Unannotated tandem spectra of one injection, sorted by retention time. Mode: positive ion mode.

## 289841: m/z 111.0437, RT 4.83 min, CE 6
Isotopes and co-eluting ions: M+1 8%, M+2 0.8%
111.0796 111
111.0439 999

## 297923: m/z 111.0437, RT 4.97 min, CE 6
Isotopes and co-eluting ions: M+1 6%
111.1466 7
111.0793 77
111.0439 999
110.6113 12

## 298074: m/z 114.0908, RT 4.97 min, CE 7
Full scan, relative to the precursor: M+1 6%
114.0902 999
114.0656 24
114.0103 15
113.9613 32
113.0604 9
113.0418 11

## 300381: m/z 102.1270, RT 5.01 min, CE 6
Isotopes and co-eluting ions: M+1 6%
102.1271 999
102.0907 34
102.0448 18

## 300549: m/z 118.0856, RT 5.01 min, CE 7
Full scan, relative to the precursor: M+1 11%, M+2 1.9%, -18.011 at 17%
118.0855 999
104.0620 31

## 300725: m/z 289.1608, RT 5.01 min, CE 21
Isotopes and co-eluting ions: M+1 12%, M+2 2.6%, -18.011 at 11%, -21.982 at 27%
289.1600 999
271.1706 9
197.1297 12
197.0786 10
165.1641 11
165.0834 10
160.1225 13
151.1087 8
143.0550 8
143.0135 9
131.0711 16
120.0185 9
116.0385 8
103.0744 9

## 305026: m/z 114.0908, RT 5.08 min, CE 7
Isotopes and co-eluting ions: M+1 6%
114.1267 16
114.0905 999
114.0698 14
113.0937 23
113.0567 28

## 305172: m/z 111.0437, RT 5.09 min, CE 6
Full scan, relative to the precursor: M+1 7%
111.0799 102
111.0437 999
110.1029 15
110.0662 6
110.0552 12

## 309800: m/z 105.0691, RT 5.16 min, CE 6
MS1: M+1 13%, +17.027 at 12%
105.0691 999
103.0530 51

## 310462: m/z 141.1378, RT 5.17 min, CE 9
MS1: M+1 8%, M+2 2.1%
141.1377 999
129.0705 11
128.9622 13
128.0617 20
127.0514 24
126.0899 10
125.0259 10
124.0252 7
123.0807 49
123.0401 9
115.0533 58
112.0996 5
101.0269 11

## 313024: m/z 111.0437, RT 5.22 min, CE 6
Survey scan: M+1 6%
111.1026 7
111.0794 96
111.0436 999
110.0660 21

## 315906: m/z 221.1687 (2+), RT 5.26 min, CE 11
380.2793 149
302.1970 180
259.1732 181
258.1671 647
221.1680 999
150.0363 70
149.0226 60
140.1436 148
133.1007 123
124.1167 83
123.1166 821
109.0629 58
103.0935 61
102.0910 925

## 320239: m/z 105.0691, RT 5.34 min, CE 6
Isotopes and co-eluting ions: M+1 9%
105.0692 999
103.0529 69

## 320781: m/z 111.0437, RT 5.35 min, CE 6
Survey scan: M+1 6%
111.0791 35
111.0434 999
110.9741 7
110.0588 7

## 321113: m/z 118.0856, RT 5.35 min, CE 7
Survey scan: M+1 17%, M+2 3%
118.0855 999
105.0676 24

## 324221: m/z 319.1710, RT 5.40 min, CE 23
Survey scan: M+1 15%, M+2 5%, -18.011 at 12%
319.1703 999
275.1422 30
272.1698 62
201.0538 90
180.0858 29
150.0623 28
129.0695 27
128.1073 25
124.1193 20
117.9937 20
117.1093 66
116.1066 909
115.1100 24
102.0902 26

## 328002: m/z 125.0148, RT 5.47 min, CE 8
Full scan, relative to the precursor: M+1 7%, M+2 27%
125.0146 999
100.9954 10

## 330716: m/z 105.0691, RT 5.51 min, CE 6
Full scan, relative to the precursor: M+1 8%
105.0687 999
103.0543 92

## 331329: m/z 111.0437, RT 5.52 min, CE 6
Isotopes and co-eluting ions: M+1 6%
111.3266 12
111.1206 5
111.0771 22
111.0438 999

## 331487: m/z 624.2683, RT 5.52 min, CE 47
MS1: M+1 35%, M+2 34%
239.1002 28
238.0976 609
220.0872 490
207.0556 360
189.0445 60
179.0602 380
165.0462 35
165.0083 130
163.0278 116
152.0236 61
143.0675 31
141.0086 24
125.0144 999
116.0589 45

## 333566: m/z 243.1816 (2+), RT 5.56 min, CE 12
424.3045 21
303.1953 58
302.1943 272
243.1813 268
184.1700 35
147.1146 15
128.1067 45
124.1170 22
123.1158 220
103.0935 33
102.0909 999

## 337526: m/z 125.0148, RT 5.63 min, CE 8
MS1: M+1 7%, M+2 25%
125.1339 5
125.0960 7
125.0577 19
125.0145 999

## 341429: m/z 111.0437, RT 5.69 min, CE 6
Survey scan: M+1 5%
111.0792 23
111.0435 999
110.0601 7

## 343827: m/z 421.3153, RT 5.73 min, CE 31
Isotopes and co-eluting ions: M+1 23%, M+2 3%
377.2593 334
376.2576 999
359.2443 15
358.2467 21
303.1887 40
302.1837 169
293.1879 84
292.1989 102
276.1773 14
275.1715 28
218.1290 35
210.1273 18
210.1113 18
209.1262 47

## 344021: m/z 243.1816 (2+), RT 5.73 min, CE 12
424.3041 43
345.2358 35
304.1950 30
303.1961 30
302.1943 471
243.1817 550
184.1690 50
165.0573 34
127.0224 38
124.1202 34
123.1166 431
122.0931 30
103.0944 45
102.0909 999

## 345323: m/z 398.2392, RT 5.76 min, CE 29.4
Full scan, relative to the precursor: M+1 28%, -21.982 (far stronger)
398.2381 999
383.2138 6

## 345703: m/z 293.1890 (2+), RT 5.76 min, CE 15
402.2112 143
302.1939 236
293.1930 533
209.1282 212
202.1060 501
193.1371 377
184.1100 202
160.1310 199
150.0920 322
145.0500 325
126.0529 152
123.1164 440
114.0712 149
102.0905 999

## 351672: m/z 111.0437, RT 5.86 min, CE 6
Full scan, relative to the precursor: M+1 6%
111.0774 34
111.0442 999

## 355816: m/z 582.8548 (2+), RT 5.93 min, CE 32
487.3518 13
433.2386 21
414.2037 97
407.1178 43
395.7992 19
395.7323 255
395.2308 999
376.2568 17
216.8588 28
194.9582 24
194.8790 19
182.1482 11
136.9161 11
102.0906 46

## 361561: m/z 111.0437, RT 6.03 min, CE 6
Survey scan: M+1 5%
111.0789 37
111.0434 999
110.0954 8
110.0698 14

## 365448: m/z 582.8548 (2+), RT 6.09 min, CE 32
414.2043 27
408.1167 32
407.1657 20
407.1123 28
395.7308 253
395.2311 999
395.1497 25
302.1874 28
273.9644 22
216.8593 40
202.1066 22
194.9629 53
149.1289 38
104.0163 20

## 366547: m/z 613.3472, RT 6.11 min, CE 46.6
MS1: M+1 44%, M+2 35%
611.2794 77
427.1307 71
318.1268 61
238.0972 527
220.0887 579
207.0547 999
189.0449 93
179.0604 629
178.1130 62
163.0308 90
152.0220 69
136.9195 127
127.0512 61
125.0141 986

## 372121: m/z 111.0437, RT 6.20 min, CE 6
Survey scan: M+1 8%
111.0795 59
111.0436 999
110.0569 25

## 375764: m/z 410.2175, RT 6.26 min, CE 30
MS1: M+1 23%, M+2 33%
410.2171 550
378.2664 198
377.2606 999
376.2550 652
336.1420 459
326.1600 529
303.1866 249
302.1842 218
293.2015 147
293.1859 156
292.1994 241
275.1713 154
252.0872 202
243.0875 151

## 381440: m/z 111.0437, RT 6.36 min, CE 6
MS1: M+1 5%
111.0794 86
111.0434 999

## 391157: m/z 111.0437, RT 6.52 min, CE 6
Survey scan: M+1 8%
111.0815 37
111.0438 999
111.0192 15

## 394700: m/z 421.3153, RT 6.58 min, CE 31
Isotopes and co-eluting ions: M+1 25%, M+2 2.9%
377.2610 316
376.2584 999
358.2425 33
303.1870 26
302.1855 178
294.1885 25
293.1992 42
293.1830 80
292.1986 58
275.1736 30
218.1279 21
210.1105 30
209.1267 24
147.0609 14

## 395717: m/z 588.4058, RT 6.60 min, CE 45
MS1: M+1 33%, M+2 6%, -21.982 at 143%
588.4048 999
570.3923 40
439.2860 5
405.2148 6
284.8681 6
226.1201 14
199.0932 13
188.1472 13
177.0887 12
164.9205 26
163.0665 8
161.8977 14
142.9357 15
102.0901 16

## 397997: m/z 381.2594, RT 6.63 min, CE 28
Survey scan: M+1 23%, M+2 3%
381.2594 916
379.2700 26
319.2151 36
305.1920 24
273.2525 24
220.1329 28
209.1487 34
198.0871 27
191.1398 25
173.0762 184
171.0614 999
127.0351 76
123.1173 36
107.0833 32

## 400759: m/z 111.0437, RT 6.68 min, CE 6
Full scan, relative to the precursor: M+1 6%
111.0434 999
110.0740 5

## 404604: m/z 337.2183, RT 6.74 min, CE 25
331.1701 297
281.1361 182
259.1320 269
226.1354 179
209.0284 480
172.0739 289
163.1100 222
153.0893 234
141.0681 223
133.0639 240
129.0535 434
127.0358 999
119.0836 333
111.0789 302

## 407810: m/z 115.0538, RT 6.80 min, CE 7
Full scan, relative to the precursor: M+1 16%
115.0950 5
115.0538 999
114.0913 18
113.9620 7

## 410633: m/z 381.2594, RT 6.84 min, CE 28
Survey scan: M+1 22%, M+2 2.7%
381.2580 999
319.2148 9
239.1760 20
173.0761 261
172.0672 24
172.0092 9
171.0613 684
171.0397 12
130.1275 9
129.0508 12
127.0394 18

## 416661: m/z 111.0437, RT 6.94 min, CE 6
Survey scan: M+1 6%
111.0798 24
111.0436 999

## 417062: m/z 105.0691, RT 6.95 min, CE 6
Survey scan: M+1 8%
105.0688 999
103.0538 66

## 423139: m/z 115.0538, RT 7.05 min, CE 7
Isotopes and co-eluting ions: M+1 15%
115.0537 999

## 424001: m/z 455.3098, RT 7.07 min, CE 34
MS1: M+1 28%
455.3086 999
410.2143 491
398.2484 303
323.2440 294
286.1093 454
218.0295 543
210.1670 389
187.1463 339
171.1355 740
142.1318 325
139.0514 334
138.1288 307
114.0893 326
113.0587 470

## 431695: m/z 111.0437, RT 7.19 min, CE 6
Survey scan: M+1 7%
111.0794 23
111.0437 999
110.9962 14

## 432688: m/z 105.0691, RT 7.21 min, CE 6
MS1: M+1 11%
105.0697 999
103.0500 15

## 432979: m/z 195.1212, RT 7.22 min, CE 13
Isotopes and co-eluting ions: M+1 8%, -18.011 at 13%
176.1398 130
168.0902 130
168.0717 166
167.0683 999
165.0694 201
149.0586 502
136.0452 152
135.0440 462
121.1009 160
121.0654 135
110.1063 182
109.0492 206
107.0474 201
104.0597 146

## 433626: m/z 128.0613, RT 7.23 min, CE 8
128.0611 999
115.0518 10
112.0996 9
109.0274 12
105.0695 5
102.0454 131
101.9601 6

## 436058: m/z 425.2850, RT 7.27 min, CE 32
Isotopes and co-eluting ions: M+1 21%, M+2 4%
425.2830 866
378.2626 432
377.2586 58
304.1907 63
302.1822 54
294.2075 70
217.1073 149
216.0906 185
215.0867 999
215.0518 50
171.0621 182
159.1177 56
129.0532 152
127.0358 95

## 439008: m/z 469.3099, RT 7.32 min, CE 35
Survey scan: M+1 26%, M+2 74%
469.3099 463
337.0155 59
261.1276 272
260.1196 134
259.1133 999
225.1635 69
215.0876 69
173.0765 71
171.1391 72
171.0606 112
129.0497 93
121.0986 75
119.0832 145
117.0670 70

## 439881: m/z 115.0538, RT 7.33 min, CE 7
115.0531 999
115.0088 9
114.0916 55
113.9682 13

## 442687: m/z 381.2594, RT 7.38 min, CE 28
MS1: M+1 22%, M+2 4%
381.2618 928
350.6799 122
321.2402 79
296.2120 100
293.2247 84
252.1851 80
239.1864 76
227.1844 81
211.1453 195
173.0752 100
172.0655 207
171.0611 999
152.0991 92
122.0228 108

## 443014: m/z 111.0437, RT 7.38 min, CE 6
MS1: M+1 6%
111.0435 999

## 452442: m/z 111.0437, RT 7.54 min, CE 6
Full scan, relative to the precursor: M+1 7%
111.1165 10
111.0800 32
111.0434 999

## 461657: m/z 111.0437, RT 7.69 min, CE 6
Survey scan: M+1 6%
111.0952 8
111.0764 32
111.0431 999

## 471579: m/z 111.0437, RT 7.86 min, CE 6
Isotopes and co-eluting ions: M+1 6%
111.0806 53
111.0431 999
110.0662 6

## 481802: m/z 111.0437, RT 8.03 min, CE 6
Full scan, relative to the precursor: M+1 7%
111.0803 39
111.0438 999
110.0625 13

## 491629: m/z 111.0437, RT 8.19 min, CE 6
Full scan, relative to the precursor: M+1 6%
111.2716 14
111.0805 21
111.0432 999

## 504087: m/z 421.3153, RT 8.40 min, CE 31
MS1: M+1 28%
419.3084 16
377.2597 340
376.2581 999
359.2471 30
358.2463 31
303.1870 61
302.1848 192
294.1898 37
293.1864 80
292.1999 97
275.1710 18
218.1291 17
209.1274 87
165.0157 13

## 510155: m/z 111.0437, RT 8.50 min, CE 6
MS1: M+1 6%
111.0787 37
111.0436 999

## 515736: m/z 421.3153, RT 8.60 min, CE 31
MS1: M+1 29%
377.2598 372
376.2563 999
358.2444 19
303.1885 49
302.1837 183
293.2036 59
293.1837 118
292.1992 125
275.1705 21
218.1249 43
210.1293 17
209.1261 72
193.1190 14
102.0922 20

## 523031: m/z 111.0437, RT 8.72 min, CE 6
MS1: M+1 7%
111.0999 7
111.0790 60
111.0433 999
110.9741 24
110.1027 24

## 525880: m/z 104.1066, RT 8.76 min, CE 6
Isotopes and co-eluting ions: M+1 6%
104.1272 31
104.1065 999
103.0401 88

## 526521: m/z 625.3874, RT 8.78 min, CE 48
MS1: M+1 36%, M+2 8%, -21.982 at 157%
625.3860 999
375.1963 40
243.1127 36
229.1044 29
215.0813 47
213.1077 40
212.0696 30
199.0916 53
186.0838 73
178.0818 39
156.0720 36
155.0660 65
141.0504 44
104.1094 42

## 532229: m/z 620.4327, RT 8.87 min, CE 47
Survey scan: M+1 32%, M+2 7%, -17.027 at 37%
277.2141 279
233.1881 870
195.1183 368
177.1244 999
165.0849 647
149.0942 310
147.0793 564
146.9779 428
135.0761 237
133.0993 674
133.0880 261
121.0631 745
118.0770 350
103.0511 446

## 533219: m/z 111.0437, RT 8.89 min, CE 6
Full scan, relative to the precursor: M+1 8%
111.1283 6
111.0781 83
111.0439 999

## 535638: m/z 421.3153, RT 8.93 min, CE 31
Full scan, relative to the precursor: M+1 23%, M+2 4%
377.2599 304
376.2568 999
358.2445 34
303.1865 57
302.1853 172
294.1839 34
293.1850 53
292.1976 67
219.1106 20
210.1303 73
209.1279 87
125.0694 17
121.1006 26
119.0629 13

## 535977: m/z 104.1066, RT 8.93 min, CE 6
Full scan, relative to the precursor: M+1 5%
104.1064 999

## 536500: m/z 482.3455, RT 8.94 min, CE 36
480.3411 23
339.2851 23
308.2905 16
240.0974 74
185.0750 25
184.0716 408
181.0245 101
167.0622 16
166.0613 153
155.0094 12
124.9990 425
105.1070 41
104.1064 999

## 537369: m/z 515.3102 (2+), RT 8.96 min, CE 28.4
478.3245 57
431.1791 46
419.1792 32
328.5941 46
316.9471 31
313.2704 87
267.6443 48
194.0542 27
184.0717 66
165.0879 30
162.9451 53
145.0986 30
133.0827 55
104.1063 999

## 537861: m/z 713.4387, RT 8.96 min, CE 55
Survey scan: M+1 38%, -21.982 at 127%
713.4396 999
601.3146 41
463.2446 50
359.2026 42
331.1667 46
227.1164 43
213.1054 51
186.0845 44
184.1040 50
183.0947 44
169.0847 56
156.0724 85
122.0721 70
110.0296 45

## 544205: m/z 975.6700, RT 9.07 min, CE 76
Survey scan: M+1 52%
511.4738 80
459.2454 136
401.1874 278
342.2530 364
327.2416 259
313.2692 173
184.0701 999
152.1466 261
134.0580 75
104.1062 660

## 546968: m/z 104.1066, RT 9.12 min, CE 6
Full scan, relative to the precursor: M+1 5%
104.1065 999

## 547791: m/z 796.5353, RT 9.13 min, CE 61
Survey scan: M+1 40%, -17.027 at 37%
398.2484 261
331.9202 354
315.8821 337
233.1867 595
184.0755 233
165.0951 191
159.1149 440
135.0801 198
133.0839 622
126.0013 999
123.0789 668
119.0458 569
105.1068 330
104.1029 290

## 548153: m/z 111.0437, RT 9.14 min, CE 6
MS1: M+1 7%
111.0771 17
111.0438 999
111.0190 33

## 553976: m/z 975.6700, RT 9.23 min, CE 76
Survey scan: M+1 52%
459.2380 536
184.1656 359
184.0708 483
147.0776 985
146.9808 999
117.0720 647
107.0833 669
104.1059 294

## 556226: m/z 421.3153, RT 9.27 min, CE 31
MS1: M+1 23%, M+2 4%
377.2583 338
376.2570 999
303.1842 32
302.1835 281
293.1821 153
292.1967 44
292.1608 25
274.1894 30
209.1259 96
204.0785 30
151.0142 30
112.1096 25
107.0854 23
102.0880 31

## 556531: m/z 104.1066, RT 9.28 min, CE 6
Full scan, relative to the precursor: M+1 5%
104.2943 14
104.1064 999
104.0603 162
103.0497 115

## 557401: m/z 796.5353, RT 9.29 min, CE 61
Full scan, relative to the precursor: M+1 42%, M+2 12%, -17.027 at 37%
459.2422 411
390.9844 268
310.1703 342
254.0654 290
252.9483 497
238.1304 369
233.1908 394
184.0708 276
133.0837 637
121.0627 999
110.0990 385
107.0836 699
104.1044 726
102.0654 387

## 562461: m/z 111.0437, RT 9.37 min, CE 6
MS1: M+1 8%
111.0427 999
108.0882 18

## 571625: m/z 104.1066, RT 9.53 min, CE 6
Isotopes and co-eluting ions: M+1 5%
104.1059 999
104.0597 15
103.0617 100
103.0521 107

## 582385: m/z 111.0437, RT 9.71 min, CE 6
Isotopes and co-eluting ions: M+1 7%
111.0997 15
111.0776 56
111.0438 999

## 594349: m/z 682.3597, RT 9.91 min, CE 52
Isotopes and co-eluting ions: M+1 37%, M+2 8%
581.2352 394
525.1749 59
469.1080 116
394.0833 118
393.0842 392
337.0667 22
337.0250 999
313.1155 52
260.9910 34
243.0747 34
239.0439 133
189.1613 160
147.1155 388
133.0920 50

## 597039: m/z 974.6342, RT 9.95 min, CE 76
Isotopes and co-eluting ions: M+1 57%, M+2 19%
581.2337 243
533.1079 384
526.1754 388
525.1643 366
469.1186 385
393.0851 940
337.0537 999
337.0129 734
260.9854 695
227.0479 173
184.0744 184
163.0125 181
146.9815 600
141.0626 365

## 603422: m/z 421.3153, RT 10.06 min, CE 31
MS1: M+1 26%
377.2602 371
376.2565 999
358.2452 48
302.1837 175
293.1833 46
292.1999 82
275.1725 49
274.1848 45
251.0439 50
209.1277 65
149.0227 42
135.1171 43
121.0994 49
109.1002 40

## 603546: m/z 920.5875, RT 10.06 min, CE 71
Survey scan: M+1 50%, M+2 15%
582.4968 259
581.3375 657
510.9932 605
459.2455 119
393.0806 616
360.3063 795
337.0169 406
282.2298 999
155.1077 835
152.0285 186
147.1155 600
134.0943 612
105.0675 691

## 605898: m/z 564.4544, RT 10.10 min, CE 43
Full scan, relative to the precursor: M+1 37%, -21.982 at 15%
339.2464 100
249.2347 52
239.1757 44
184.0715 263
173.1305 39
166.0604 98
165.1634 34
165.1240 36
164.1402 38
133.0985 39
127.0016 48
124.9999 156
105.1084 91
104.1067 999

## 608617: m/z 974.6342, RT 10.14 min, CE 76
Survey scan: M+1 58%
675.0632 631
581.2367 189
572.4208 824
441.2887 567
303.2143 126
209.1180 551
200.1015 549
189.1601 755
147.1198 244
104.1060 831
102.0906 999

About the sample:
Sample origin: Homo sapiens
Instrument: Agilent 6550 QTOF
Sample: method: RPLC positive mode; material: follicular fluid; fertility status: Control; sample source: Follicular fluid
Data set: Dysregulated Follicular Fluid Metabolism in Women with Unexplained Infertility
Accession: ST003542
